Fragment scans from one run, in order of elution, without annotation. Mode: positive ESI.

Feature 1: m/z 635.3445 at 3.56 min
ProductMz;Relative intensity
120.078;0.064
131.080;0.073
168.096;0.069
171.100;0.094
183.106;0.071
197.103;0.089
211.120;0.074
231.112;0.074
245.125;0.064
255.111;0.160
273.164;0.064
283.145;0.064
299.139;0.312
301.148;0.147
332.178;0.163
333.183;0.193
334.187;0.121
346.190;0.369
348.208;0.105
349.207;0.145
350.164;0.076
392.198;0.113
405.206;0.119
406.210;0.255
407.210;0.096
421.233;0.129
423.140;0.067
425.194;0.067
441.229;0.073
464.219;0.520
465.224;0.133
587.287;0.067
589.303;1.000
590.310;0.213
591.328;0.121
632.420;0.076

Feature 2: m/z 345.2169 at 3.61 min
ProductMz;Relative intensity
94.031;0.044
115.056;0.049
142.043;0.036
142.068;0.056
144.045;0.042
145.051;0.036
146.059;0.114
147.056;0.090
157.076;0.034
161.067;0.044
162.017;0.045
169.054;0.044
170.061;0.144
171.057;0.041
172.072;0.045
173.070;0.055
184.074;0.172
185.075;0.062
187.087;0.080
188.063;0.036
197.067;0.035
198.093;0.075
199.087;0.150
201.066;0.057
205.062;0.039
206.067;0.074
219.077;0.063
233.155;0.035
240.226;0.046
284.201;0.153
285.199;0.468
286.179;0.074
286.199;0.056
299.215;0.036
301.223;0.032
345.217;1.000

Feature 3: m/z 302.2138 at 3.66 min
ProductMz;Relative intensity
79.047;0.043
83.086;0.169
95.083;0.143
97.103;0.102
105.067;0.074
121.098;0.078
123.118;0.147
133.056;0.059
137.096;0.041
163.146;0.088
164.152;0.046
165.163;1.000
166.167;0.121
189.162;0.330
194.031;0.050
207.136;0.063
207.177;0.751
208.174;0.081
225.184;0.050
257.160;0.084
284.197;0.057
285.189;0.513
286.193;0.125
300.155;0.056
302.212;0.050

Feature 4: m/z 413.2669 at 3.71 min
ProductMz;Relative intensity
93.072;0.029
109.097;0.015
121.106;0.034
125.130;0.015
128.073;0.018
131.073;0.021
132.040;0.015
135.116;0.032
147.115;0.017
159.117;0.017
168.081;0.017
191.178;0.016
197.135;0.015
198.130;0.017
199.155;0.018
202.163;0.018
206.027;0.019
206.140;0.017
215.129;0.017
215.180;0.055
272.224;0.025
295.139;0.015
330.283;0.018
336.191;0.017
341.210;0.015
357.276;0.024
358.288;0.017
391.199;0.031
392.961;0.019
401.730;0.022
401.764;0.048
402.237;0.023
407.123;0.023
410.752;0.047
411.274;0.141
413.268;1.000

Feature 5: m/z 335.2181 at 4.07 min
ProductMz;Relative intensity
135.105;0.065
147.026;0.074
151.075;0.145
159.121;0.092
191.109;0.053
281.047;0.056
284.237;0.098
301.082;0.033
333.124;0.074
335.221;1.000

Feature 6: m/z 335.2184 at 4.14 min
ProductMz;Relative intensity
106.067;0.065
125.098;0.036
141.066;0.049
182.105;0.038
208.048;0.049
241.097;0.058
290.228;0.054
296.183;0.072
333.084;0.081
335.217;1.000

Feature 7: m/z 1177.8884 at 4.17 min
ProductMz;Relative intensity
339.269;0.075
357.279;1.000
358.283;0.247
375.290;0.078
785.594;0.340
786.597;0.159

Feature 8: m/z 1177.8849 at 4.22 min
ProductMz;Relative intensity
215.181;0.043
339.269;0.070
355.264;0.105
357.278;1.000
358.281;0.266
373.275;0.073
375.291;0.079
783.578;0.104
784.576;0.085
785.592;0.270
786.602;0.124

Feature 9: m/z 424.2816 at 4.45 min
ProductMz;Relative intensity
155.009;0.025
252.269;0.357
253.273;0.046
270.280;0.127
271.282;0.018
350.245;0.050
381.242;0.029
406.274;0.158
407.285;0.019
409.276;0.022
410.270;0.016
412.301;0.021
424.283;1.000

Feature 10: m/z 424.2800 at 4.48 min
ProductMz;Relative intensity
109.102;0.091
123.115;0.100
125.096;0.118
128.144;0.136
130.071;0.118
142.026;0.227
155.013;0.095
156.013;0.095
173.094;0.109
194.943;0.095
197.128;0.109
197.166;0.095
205.117;0.146
206.121;0.109
227.034;0.100
241.112;0.109
250.123;0.136
252.268;0.736
253.276;0.127
270.275;0.191
271.281;0.105
275.018;0.091
305.213;0.091
305.248;0.086
307.143;0.095
313.264;0.105
330.941;0.091
350.227;0.209
351.217;0.150
351.252;0.146
354.212;0.146
391.154;0.109
406.273;0.277
409.344;0.127
422.325;0.100
424.283;1.000

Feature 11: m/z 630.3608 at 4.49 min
ProductMz;Relative intensity
81.072;0.157
85.104;0.181
98.059;0.133
98.106;0.109
98.969;0.119
98.984;0.881
105.068;0.162
109.025;0.105
123.113;0.133
144.067;0.267
145.063;0.138
155.008;0.305
156.019;0.229
162.079;1.000
173.022;0.219
174.965;0.105
177.095;0.109
194.003;0.105
198.965;0.105
203.081;0.105
205.124;0.105
216.074;0.157
229.049;0.333
259.168;0.105
263.131;0.162
275.149;0.148
311.135;0.148
322.052;0.105
357.112;0.109
360.183;0.119
389.140;0.109
433.242;0.129
436.266;0.133
469.293;0.467
470.295;0.138
487.379;0.105

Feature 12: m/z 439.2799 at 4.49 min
ProductMz;Relative intensity
90.945;0.043
93.072;0.072
95.062;0.044
109.097;0.041
123.116;0.113
133.104;0.078
147.115;0.041
161.135;0.043
162.136;0.039
165.093;0.038
166.102;0.051
174.131;0.055
195.171;0.041
203.138;0.043
203.180;0.038
217.192;0.092
226.140;0.055
256.148;0.039
257.184;0.041
271.202;0.061
275.181;0.044
281.189;0.036
311.215;0.043
324.275;0.036
335.270;0.039
356.148;0.058
383.322;0.049
393.224;0.038
394.348;0.041
421.352;0.087
431.244;0.039
436.281;0.041
437.187;0.055
437.281;0.104
437.341;0.051
439.276;1.000

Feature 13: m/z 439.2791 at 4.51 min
ProductMz;Relative intensity
85.102;0.073
86.976;0.046
91.053;0.067
105.071;0.060
110.020;0.071
111.097;0.052
111.110;0.056
115.088;0.046
123.120;0.092
128.081;0.052
132.094;0.042
133.101;0.042
161.131;0.042
163.075;0.044
165.083;0.042
175.149;0.056
186.979;0.050
201.166;0.116
203.181;0.085
204.185;0.054
206.984;0.046
213.004;0.040
240.181;0.050
243.169;0.044
255.207;0.042
267.206;0.052
309.174;0.048
309.227;0.071
351.179;0.050
352.248;0.056
354.217;0.060
358.313;0.044
421.353;0.096
422.340;0.081
436.827;0.071
439.279;1.000

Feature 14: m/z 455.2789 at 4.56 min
ProductMz;Relative intensity
97.102;0.126
98.985;0.167
133.098;0.050
155.010;0.597
155.034;0.050
173.026;0.048
229.045;0.124
311.270;0.040
313.272;1.000
314.275;0.163
439.335;0.085

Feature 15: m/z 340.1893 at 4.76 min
ProductMz;Relative intensity
112.071;0.591
114.092;0.636
119.087;0.386
121.091;0.636
136.075;0.545
148.120;0.477
165.117;0.432
179.128;0.773
184.074;0.591
189.037;0.295
189.165;0.795
213.075;0.409
215.773;0.545
239.199;0.386
282.067;0.295
282.275;0.500
297.033;0.545
302.789;0.455
302.821;0.523
303.241;1.000
323.202;0.659
323.253;0.568
338.249;0.636
340.190;0.614

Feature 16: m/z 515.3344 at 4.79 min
ProductMz;Relative intensity
81.076;0.034
83.070;0.024
109.098;0.030
123.041;0.014
137.098;0.022
177.096;0.027
179.043;0.031
207.172;0.013
215.150;0.022
228.993;0.032
232.114;0.016
241.104;0.019
257.237;0.024
272.130;0.014
293.122;0.017
295.045;0.026
296.080;0.022
312.124;0.030
313.273;0.021
319.044;0.028
324.210;0.026
335.184;0.029
363.103;0.016
365.283;0.013
390.085;0.018
409.339;0.017
444.316;0.019
459.244;0.030
479.321;0.027
491.239;0.018
497.332;0.060
498.338;0.054
499.263;0.013
512.349;0.021
513.238;0.019
515.336;1.000

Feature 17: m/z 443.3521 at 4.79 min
ProductMz;Relative intensity
79.054;0.130
85.104;0.140
93.069;0.145
109.100;0.195
111.078;0.105
119.088;0.115
121.101;0.120
123.063;0.160
133.099;0.180
139.109;0.210
145.101;0.145
147.078;0.130
147.121;0.115
149.093;0.165
149.131;0.370
159.111;0.205
161.092;0.125
161.131;0.160
165.090;0.120
176.112;0.120
185.133;0.115
187.144;0.125
205.155;0.125
210.107;0.125
215.183;0.315
229.192;0.120
231.213;0.130
261.179;0.250
269.162;0.130
281.226;0.110
303.225;0.160
353.196;0.125
358.179;0.135
371.207;0.115
441.751;0.115
443.357;1.000

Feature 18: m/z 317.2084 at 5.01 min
ProductMz;Relative intensity
83.082;0.067
86.096;0.042
105.036;0.044
111.960;0.048
121.020;0.055
130.995;0.063
149.057;0.044
152.009;0.075
159.082;0.042
185.129;0.040
207.194;0.051
213.167;0.053
243.092;0.046
253.997;0.028
263.236;0.044
273.136;0.048
297.218;0.028
298.269;0.073
314.010;0.038
317.210;1.000

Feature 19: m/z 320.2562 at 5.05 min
ProductMz;Relative intensity
81.070;0.069
103.038;0.100
107.085;0.084
133.107;0.065
147.115;0.050
157.098;0.161
171.115;0.107
183.119;0.065
187.151;0.142
191.110;0.100
215.181;0.061
224.015;0.073
241.201;0.092
262.126;0.111
298.046;0.073
320.257;1.000

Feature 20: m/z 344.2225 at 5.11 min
ProductMz;Relative intensity
84.081;0.040
86.096;0.220
112.077;0.051
135.045;1.000
136.048;0.054
222.184;0.105
344.223;0.728

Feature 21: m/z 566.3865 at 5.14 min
ProductMz;Relative intensity
81.068;0.047
109.104;0.087
137.102;0.111
147.041;0.047
149.132;0.050
163.079;0.052
164.100;0.072
165.067;0.064
165.090;1.000
166.095;0.196
177.094;0.043
190.961;0.050
193.986;0.058
203.117;0.062
206.130;0.050
215.140;0.047
223.172;0.043
235.203;0.043
241.159;0.064
249.196;0.049
261.185;0.045
272.201;0.049
279.105;0.064
313.162;0.047
357.271;0.085
358.291;0.050
361.117;0.049
371.290;0.103
383.222;0.047
424.355;0.058
427.353;0.379
428.308;0.054
428.362;0.132
438.257;0.047
453.300;0.045
547.379;0.056

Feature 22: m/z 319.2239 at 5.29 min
ProductMz;Relative intensity
101.056;0.045
109.100;0.050
123.097;0.027
153.130;0.024
212.157;0.032
215.147;0.023
235.130;0.042
247.219;0.029
254.107;0.026
259.111;0.027
263.243;0.035
265.261;0.034
271.192;0.063
274.141;0.019
274.167;0.055
317.121;0.027
319.225;1.000

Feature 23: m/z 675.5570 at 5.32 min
ProductMz;Relative intensity
85.102;0.057
95.084;0.042
97.102;0.067
109.101;0.060
135.117;0.058
139.110;0.040
149.133;0.061
153.130;0.051
163.144;0.051
177.162;0.047
247.244;0.113
265.253;0.344
266.257;0.063
283.263;1.000
284.266;0.156

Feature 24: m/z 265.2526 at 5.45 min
ProductMz;Relative intensity
79.055;0.092
81.071;0.226
83.085;0.264
85.060;0.034
85.100;0.058
93.070;0.099
95.086;0.308
96.087;0.058
97.063;0.042
97.101;0.301
99.079;0.060
107.085;0.093
109.100;0.327
111.116;0.097
121.101;0.197
125.132;0.056
135.119;0.163
136.118;0.058
137.131;0.060
139.114;0.036
140.052;0.036
147.114;0.042
149.133;0.073
151.146;0.100
163.147;0.130
165.111;0.036
165.163;0.037
166.150;0.048
169.155;0.041
177.170;0.079
178.172;0.037
191.178;0.068
247.190;0.036
247.241;0.464
248.244;0.222
265.253;1.000

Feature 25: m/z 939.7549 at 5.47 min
ProductMz;Relative intensity
120.086;0.086
207.077;0.090
281.075;0.064
312.103;0.067
321.176;0.074
321.210;0.240
339.221;1.000
340.224;0.171
345.232;0.069
346.238;0.071
357.232;0.929
358.229;0.188
359.221;0.057
368.275;0.074
371.709;0.064
375.239;0.390
376.121;0.071
415.352;0.069
444.342;0.057
457.293;0.437
458.302;0.138
482.245;0.081
487.376;0.076
501.354;0.126
502.364;0.100
503.328;0.071
503.387;0.069
504.393;0.062
505.264;0.062
507.368;0.067
639.377;0.102
639.486;0.959
640.489;0.242
709.269;0.062
888.111;0.062
901.214;0.059

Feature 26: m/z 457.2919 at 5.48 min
ProductMz;Relative intensity
80.041;0.021
97.065;0.026
100.072;0.019
109.098;0.028
133.102;0.034
141.072;0.028
141.125;0.025
145.100;0.016
159.120;0.027
165.093;0.043
166.085;0.015
170.115;0.023
173.092;0.019
182.119;0.024
203.182;0.032
217.204;0.025
233.224;0.024
247.165;0.019
251.206;0.021
261.958;0.018
271.101;0.021
279.236;0.013
287.151;0.039
304.115;0.023
307.268;0.018
311.685;0.025
313.945;0.014
316.218;0.022
324.329;0.022
375.244;0.032
396.052;0.017
415.292;0.018
457.293;1.000

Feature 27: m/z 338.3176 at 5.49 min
ProductMz;Relative intensity
268.300;1.000
269.302;0.146
338.318;0.917

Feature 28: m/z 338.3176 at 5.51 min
ProductMz;Relative intensity
76.039;0.012
268.301;0.284
269.303;0.053
338.318;1.000

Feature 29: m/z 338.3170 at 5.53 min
ProductMz;Relative intensity
268.299;0.951
269.301;0.196
336.302;0.143
338.317;1.000

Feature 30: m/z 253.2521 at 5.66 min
ProductMz;Relative intensity
81.072;0.207
83.082;0.337
95.084;0.246
97.099;0.102
109.098;0.165
111.112;0.081
123.119;0.337
126.099;0.109
141.128;1.000
142.118;0.084
149.085;0.105
151.146;0.175
165.155;0.140
169.158;0.203
209.113;0.056
235.243;0.221
236.228;0.088
253.249;0.758

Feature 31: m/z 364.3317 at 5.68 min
ProductMz;Relative intensity
84.960;0.036
85.062;0.061
133.104;0.042
145.099;0.049
146.099;0.045
170.108;0.040
181.081;0.040
206.000;0.040
211.149;0.038
294.314;0.902
295.317;0.114
307.172;0.043
348.250;0.045
362.323;0.049
362.345;0.042
364.331;1.000

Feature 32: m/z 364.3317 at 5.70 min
ProductMz;Relative intensity
96.090;0.079
97.066;0.061
98.036;0.076
153.115;0.061
169.113;0.088
173.117;0.064
196.203;0.064
210.891;0.053
245.098;0.050
287.154;0.053
294.313;0.588
294.989;0.056
295.319;0.079
295.336;0.091
296.312;0.079
302.235;0.047
362.272;0.050
364.334;1.000

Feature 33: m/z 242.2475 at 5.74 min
ProductMz;Relative intensity
83.086;0.051
88.074;0.133
102.091;0.056
130.119;0.051
135.119;0.053
135.978;0.051
156.077;0.080
176.023;0.048
185.120;0.051
195.015;0.039
242.249;1.000

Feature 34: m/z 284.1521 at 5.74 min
ProductMz;Relative intensity
91.056;0.076
97.096;0.117
116.074;0.120
123.082;0.068
130.049;0.073
130.066;0.065
172.055;0.071
188.086;0.068
190.066;0.071
193.093;0.079
194.081;0.149
198.065;0.087
201.097;0.071
202.101;0.228
206.101;0.071
208.095;0.190
209.108;0.188
210.113;0.106
214.094;0.071
216.115;0.098
217.124;0.310
224.128;0.226
225.144;0.071
242.249;0.239
245.141;0.098
246.116;0.073
253.139;0.087
254.143;1.000
257.086;0.114
266.143;0.220
282.107;0.095

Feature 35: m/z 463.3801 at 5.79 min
ProductMz;Relative intensity
116.991;0.063
119.082;0.056
122.070;0.103
123.041;0.056
131.080;0.061
137.088;0.049
139.073;0.052
147.091;0.085
154.986;0.043
161.066;0.061
161.126;0.045
165.091;1.000
166.100;0.108
175.067;0.045
177.088;0.045
177.141;0.045
179.111;0.045
183.031;0.058
190.099;0.047
201.054;0.106
206.114;0.072
217.125;0.052
264.206;0.058
305.294;0.049
309.253;0.047
337.235;0.045
339.287;0.169
340.295;0.065
349.160;0.070
355.255;0.106
393.192;0.081
410.337;0.049
428.357;0.047
431.335;0.043
461.336;0.047
463.379;0.063

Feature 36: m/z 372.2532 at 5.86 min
ProductMz;Relative intensity
86.097;0.103
87.098;0.142
97.101;0.079
109.100;0.091
111.041;0.138
111.113;0.055
112.074;0.190
135.047;0.277
182.153;0.087
208.940;0.075
220.020;0.083
224.217;0.126
229.098;0.095
269.159;0.071
329.196;0.043
337.275;0.067
343.214;0.071
362.277;0.111
370.304;0.059
370.402;0.095
372.254;1.000

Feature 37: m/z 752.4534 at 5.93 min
ProductMz;Relative intensity
129.074;0.074
143.027;0.129
147.119;0.061
151.071;0.078
163.059;0.073
165.090;0.248
175.065;0.080
177.078;0.134
178.083;0.112
189.033;0.458
189.095;0.093
190.088;0.088
191.091;0.071
203.108;0.117
203.136;0.069
204.113;0.091
207.046;0.155
221.067;0.093
224.089;0.076
235.076;0.073
236.073;0.091
357.276;0.084
459.330;0.074
460.340;0.063
502.387;0.099
503.386;0.106
517.203;0.069
556.397;0.067
605.401;1.000
606.405;0.525
607.405;0.210
659.405;0.078
734.447;0.427
735.444;0.337
736.440;0.112
748.967;0.060

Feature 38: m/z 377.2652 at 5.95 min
ProductMz;Relative intensity
124.119;0.088
149.013;0.096
155.013;0.146
178.018;0.081
263.218;0.112
281.278;0.073
360.333;0.088
377.262;1.000

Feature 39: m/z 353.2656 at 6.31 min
ProductMz;Relative intensity
86.098;0.124
90.049;0.116
95.084;0.156
105.069;0.151
111.125;0.098
113.029;0.156
113.079;0.093
123.041;0.089
132.107;0.124
140.985;0.089
155.106;0.076
165.089;0.138
189.080;0.080
209.087;0.102
222.113;0.147
230.138;0.076
265.102;0.084
265.256;0.089
280.159;0.080
280.239;0.107
301.072;0.049
309.138;0.080
313.284;0.093
319.074;0.071
335.174;0.089
351.143;0.084
353.267;1.000

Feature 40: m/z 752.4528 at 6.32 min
ProductMz;Relative intensity
92.015;0.082
113.034;0.048
129.067;0.049
130.049;0.298
131.046;0.162
165.089;0.412
177.032;1.000
178.019;0.089
179.025;0.066
185.035;0.053
195.043;0.114
199.065;0.041
249.057;0.092
288.066;0.236
306.077;0.947
307.082;0.148
308.078;0.040
324.083;0.810
325.090;0.093
326.075;0.046
429.369;0.051

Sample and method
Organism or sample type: Homo sapiens
MS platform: maXis
Extract: methanol-water (1:1)
Method: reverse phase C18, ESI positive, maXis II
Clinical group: healthy
Material: feces
Project: twin study
